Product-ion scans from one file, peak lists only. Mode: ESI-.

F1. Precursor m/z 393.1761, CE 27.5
mass/charge;norm. int.
55.018;3
57.033;16
59.012;12
71.013;7
72.992;2
73.028;3
83.013;8
85.028;100
99.044;2
101.023;7
111.008;26
129.018;49
161.044;2
187.133;8
205.034;32
223.044;5
271.062;2
393.175;7

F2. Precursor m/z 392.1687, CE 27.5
mass/charge;norm. int.
61.987;100
392.168;3

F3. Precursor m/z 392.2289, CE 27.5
mass/charge;norm. int.
59.012;14
61.987;100
78.958;5
96.959;3
242.205;3
242.813;3
304.200;4

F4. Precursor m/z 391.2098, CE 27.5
mass/charge;norm. int.
59.013;37
69.033;3
99.925;3
111.080;50
125.096;7
134.097;5
151.112;6
160.076;7
161.079;3
165.128;5
169.122;8
181.123;3
197.118;100
198.121;6
199.133;5
202.124;4
203.126;3
211.133;10
215.104;4
219.100;85
220.103;5
233.116;44
234.119;3
243.194;4
249.134;3
251.114;7
263.201;4
291.196;18
293.124;11
304.192;3
305.047;3
305.195;14
309.207;80
310.209;9
331.189;27
375.178;4

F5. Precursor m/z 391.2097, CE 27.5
mass/charge;norm. int.
59.012;66
71.012;13
80.915;13
96.959;14
97.028;22
99.925;100
115.920;44
116.927;14
201.915;10
260.830;10
261.110;24
262.119;64
309.207;15
331.185;72
373.110;43
374.118;26
391.214;19

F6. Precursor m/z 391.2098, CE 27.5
mass/charge;norm. int.
59.012;15
61.987;4
70.031;3
71.012;2
97.028;2
111.080;4
139.076;6
153.128;4
169.122;3
181.122;3
209.115;8
219.099;8
223.096;2
247.207;4
248.103;5
249.110;6
253.105;8
263.201;2
291.197;14
294.095;3
303.194;3
309.207;45
310.211;5
331.189;100
332.193;13
363.167;9

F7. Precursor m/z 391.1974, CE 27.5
mass/charge;norm. int.
59.012;100
71.013;6
85.028;4
89.023;8
101.023;4
113.023;2
119.034;4
179.056;2

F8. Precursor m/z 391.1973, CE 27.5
mass/charge;norm. int.
59.012;100

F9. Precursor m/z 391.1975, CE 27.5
mass/charge;norm. int.
59.012;6
85.028;2
113.023;2
167.143;20
211.133;21
229.144;100
230.148;8
253.144;2
271.155;2

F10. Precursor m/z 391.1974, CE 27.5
mass/charge;norm. int.
59.012;100
71.013;6
85.028;4
89.023;8
101.023;4
113.023;2
119.034;4
179.056;2

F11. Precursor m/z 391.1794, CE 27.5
mass/charge;norm. int.
59.012;3
79.956;4
96.959;100
311.222;2
391.179;39

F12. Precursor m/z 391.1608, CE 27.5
mass/charge;norm. int.
55.018;4
57.033;18
59.012;9
71.012;7
73.028;3
83.013;9
84.020;2
85.028;100
85.065;2
86.031;2
101.023;5
111.008;27
129.018;41
161.044;3
185.117;5
187.024;2
205.035;31
223.046;11

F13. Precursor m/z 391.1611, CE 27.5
mass/charge;norm. int.
55.017;3
57.033;16
59.012;25
71.012;12
73.028;6
83.012;10
85.028;100
85.064;2
89.023;3
99.008;2
101.023;10
111.008;30
113.023;3
119.034;3
129.018;40
161.044;5
185.117;5
187.023;2
187.058;2
205.035;28
217.068;7
223.045;7
349.186;2
391.164;2

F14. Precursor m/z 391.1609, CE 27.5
mass/charge;norm. int.
55.018;4
57.033;19
59.012;24
71.012;11
73.028;4
83.013;9
84.020;2
85.028;100
101.023;8
111.008;30
129.018;40
161.044;4
185.117;6
187.024;2
205.035;26
223.045;4
391.159;2

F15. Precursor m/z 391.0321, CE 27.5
mass/charge;norm. int.
70.958;2
85.028;2
87.007;3
111.008;75
112.011;3
129.018;4
154.997;2
191.019;5
217.015;35
391.032;100

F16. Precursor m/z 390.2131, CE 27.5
mass/charge;norm. int.
51.900;4
59.012;35
61.987;100
79.956;6
249.281;6
283.279;5
285.886;6

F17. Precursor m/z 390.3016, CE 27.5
mass/charge;norm. int.
59.013;9
108.135;2
130.086;100
131.090;2
390.301;56

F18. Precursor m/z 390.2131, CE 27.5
mass/charge;norm. int.
59.012;14
61.987;100
62.886;2
71.013;3
79.956;5
80.964;2
95.951;2
96.959;28
98.955;3
129.091;2
147.044;2
162.064;2
189.976;2
309.838;2
311.297;2
328.199;4
346.212;15
372.189;10

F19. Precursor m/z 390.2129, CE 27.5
mass/charge;norm. int.
59.012;11
61.987;100
78.958;20
79.956;3
96.959;4
101.023;2

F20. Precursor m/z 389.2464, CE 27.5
mass/charge;norm. int.
59.013;100
71.012;65
80.964;55
137.164;47
140.082;53
228.241;60
383.749;58

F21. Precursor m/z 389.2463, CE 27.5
mass/charge;norm. int.
59.012;100
71.012;54
80.964;33
121.041;29
376.683;36

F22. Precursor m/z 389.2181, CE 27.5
mass/charge;norm. int.
55.018;5
57.033;5
58.005;3
59.012;52
71.013;100
71.049;17
72.016;3
72.992;4
73.028;29
83.012;11
85.028;41
87.007;5
89.023;30
95.013;8
97.028;3
98.036;3
99.008;13
101.023;57
102.027;2
113.023;43
119.034;9
124.052;3
125.024;3
137.096;6
138.067;2
139.076;16
143.034;5
153.091;10
155.107;63
159.029;10
161.045;42
179.056;2
199.097;3
227.165;100
228.168;9
389.219;7

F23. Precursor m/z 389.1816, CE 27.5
mass/charge;norm. int.
59.013;6
71.013;4
89.023;3
101.023;2
113.023;4
165.128;27
183.138;100
184.142;6
207.138;2
209.117;3
225.149;2
227.128;96
228.132;6
251.128;3
389.181;2

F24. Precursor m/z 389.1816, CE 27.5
mass/charge;norm. int.
57.033;4
59.012;4
70.992;3
85.028;3
87.008;7
99.007;2
111.080;7
161.044;4
165.128;60
166.131;4
179.055;11
183.138;100
184.141;6
209.118;5
215.129;2
227.128;86
228.132;6
389.182;41

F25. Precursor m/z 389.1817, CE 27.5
mass/charge;norm. int.
55.017;2
57.033;8
59.013;25
71.012;8
73.028;3
83.013;3
85.028;27
87.008;5
89.023;3
101.023;6
111.008;7
111.080;5
113.023;3
129.018;9
161.045;6
165.128;43
166.131;2
179.055;9
183.138;100
184.141;7
205.034;5
209.118;8
227.128;70
228.132;4
389.181;36

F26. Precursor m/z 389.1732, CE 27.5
mass/charge;norm. int.
78.958;100
96.968;4
389.173;5

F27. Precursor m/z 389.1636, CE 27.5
mass/charge;norm. int.
79.956;14
96.959;100
389.163;39

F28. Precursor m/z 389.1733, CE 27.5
mass/charge;norm. int.
78.958;100
96.968;48
389.173;9

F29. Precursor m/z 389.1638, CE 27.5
mass/charge;norm. int.
57.033;6
59.013;4
71.012;3
79.956;59
80.964;43
85.028;23
95.951;3
96.959;47
111.008;7
121.028;5
129.018;10
135.044;3
147.044;5
149.023;3
161.060;5
163.112;3
165.127;4
175.075;4
187.075;4
190.100;3
205.035;6
247.206;3
283.206;6
291.197;29
292.200;3
309.208;26
317.212;5
327.196;16
333.208;3
343.191;5
345.207;62
346.211;6
361.202;8
371.186;24
372.187;4
389.161;100

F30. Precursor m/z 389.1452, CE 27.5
mass/charge;norm. int.
55.018;3
57.033;15
59.012;35
71.012;8
73.028;3
83.012;10
84.020;3
85.028;100
86.032;2
101.023;6
111.008;24
129.018;35
161.044;4
183.102;5
205.035;21

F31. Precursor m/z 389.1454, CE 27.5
mass/charge;norm. int.
55.018;4
57.033;18
59.013;7
71.013;10
73.028;3
83.013;10
84.020;2
85.028;100
86.032;2
89.023;3
101.023;7
111.008;26
129.018;44
161.045;4
183.102;3
205.035;28
220.061;2
223.046;6
280.086;5
295.109;13
313.120;5
327.135;6
357.110;4
371.125;3

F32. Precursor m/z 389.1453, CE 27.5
mass/charge;norm. int.
55.018;5
57.033;20
59.012;5
71.013;7
83.012;10
84.020;2
85.028;100
86.032;3
101.023;7
111.008;29
129.018;40
136.015;2
146.036;3
150.031;5
151.039;2
161.045;4
164.047;2
179.070;3
183.102;3
205.035;29
209.045;4
223.045;6
267.114;2
280.085;7
295.108;14
313.119;7
327.135;4
339.098;4
357.109;4
371.127;2

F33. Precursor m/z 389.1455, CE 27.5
mass/charge;norm. int.
55.017;3
57.033;16
59.012;11
71.012;8
83.013;8
84.021;3
85.028;100
86.032;2
101.023;6
111.008;27
129.018;40
134.036;4
150.032;5
161.044;3
165.055;3
183.102;3
193.050;5
205.035;27
223.045;6

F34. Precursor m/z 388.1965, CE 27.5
mass/charge;norm. int.
59.012;25
61.987;100
112.893;7
161.094;8
161.108;7
171.102;10
323.932;9
329.235;9
330.238;14
388.194;27

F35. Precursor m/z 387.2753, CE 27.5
mass/charge;norm. int.
59.012;100
61.987;8
66.851;7
71.523;7
83.817;6
87.567;7
179.055;6
219.528;7

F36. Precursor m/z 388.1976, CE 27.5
mass/charge;norm. int.
59.012;4
61.987;100
78.958;12
96.959;2
96.969;3
345.206;3

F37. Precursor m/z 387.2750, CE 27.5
mass/charge;norm. int.
59.012;100
70.989;12
71.013;7
79.956;25
80.964;9
101.023;7
104.879;5
106.980;10
113.023;8
124.007;7
174.795;6
212.853;5
253.217;7
301.186;6

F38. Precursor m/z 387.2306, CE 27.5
mass/charge;norm. int.
59.012;100
61.401;44
71.508;47
97.549;37
144.272;41

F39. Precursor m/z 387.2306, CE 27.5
mass/charge;norm. int.
59.012;80
59.028;21
71.012;40
137.096;25
165.127;40
204.114;32
225.073;26
271.207;64
302.267;26
315.196;100
317.211;35
325.253;36
359.259;24
369.243;42

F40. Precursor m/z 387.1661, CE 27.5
mass/charge;norm. int.
59.013;10
70.989;2
71.013;14
72.992;3
83.013;2
84.020;5
85.028;2
87.008;24
99.008;5
111.008;2
115.003;71
136.052;2
139.003;7
157.013;9
175.024;100
176.027;3
211.134;4
213.149;2
223.133;6
225.149;9
226.154;2
237.150;4
241.144;31
247.134;4
253.145;3
261.149;9
269.140;25
270.143;3
287.150;31
288.154;3
289.145;3
307.155;12
327.145;22
328.149;3
351.144;4
387.167;4

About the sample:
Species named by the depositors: Passiflora edulis
MS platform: Q Exactive
Study: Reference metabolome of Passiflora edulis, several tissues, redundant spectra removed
